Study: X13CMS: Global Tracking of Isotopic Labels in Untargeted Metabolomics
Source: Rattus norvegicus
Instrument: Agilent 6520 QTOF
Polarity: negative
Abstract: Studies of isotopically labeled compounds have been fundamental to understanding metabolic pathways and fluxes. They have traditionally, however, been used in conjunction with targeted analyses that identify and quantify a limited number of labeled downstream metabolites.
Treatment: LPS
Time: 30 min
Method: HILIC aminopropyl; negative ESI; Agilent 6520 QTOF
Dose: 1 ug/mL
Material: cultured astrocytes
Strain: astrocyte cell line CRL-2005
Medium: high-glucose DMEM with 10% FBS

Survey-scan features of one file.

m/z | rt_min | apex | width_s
350.152 | 10.38 | 1.1e4 | 52
376.140 | 10.43 | 2.6e4 | 51
433.132 | 10.43 | 1.1e4 | 53
164.070 | 10.44 | 2.8e6 | 49
351.130 | 10.44 | 1.3e5 | 41
260.057 | 10.46 | 4.2e4 | 50
329.151 | 10.46 | 2.8e4 | 21
538.188 | 10.46 | 2.3e4 | 35
367.108 | 10.49 | 1.1e4 | 49
390.155 | 10.54 | 1.3e4 | 51
204.062 | 10.60 | 1.3e4 | 76
258.980 | 10.72 | 6.0e4 | 48
372.060 | 10.76 | 1.3e4 | 60
260.979 | 10.77 | 6.0e4 | 47
78.919 | 10.80 | 8.8e4 | 41
80.917 | 10.83 | 8.9e4 | 40
371.056 | 10.88 | 5.7e4 | 59
303.130 | 10.91 | 3.4e4 | 57
329.186 | 10.94 | 4.2e4 | 53
297.135 | 11.10 | 1.8e4 | 68
296.132 | 11.18 | 1.4e5 | 67
212.058 | 11.22 | 5.0e4 | 64
116.071 | 11.24 | 2.2e6 | 69
328.138 | 11.26 | 1.6e4 | 26
342.142 | 11.32 | 1.4e4 | 196
255.130 | 11.35 | 4.5e4 | 51
198.073 | 11.35 | 2.5e4 | 69
156.062 | 11.35 | 1.2e4 | 57
175.042 | 11.51 | 3.7e4 | 317
76.970 | 11.54 | 1.8e4 | 398
256.234 | 11.60 | 2.3e4 | 495
94.980 | 11.62 | 7.5e4 | 387
207.068 | 11.71 | 3.9e4 | 377
139.983 | 11.71 | 2.0e4 | 42
335.102 | 11.79 | 1.5e4 | 41
287.102 | 11.84 | 2.4e4 | 41
230.045 | 11.88 | 2.0e4 | 49
244.030 | 11.93 | 2.0e4 | 50
319.074 | 11.94 | 3.2e4 | 32
46.997 | 11.96 | 4.2e4 | 47
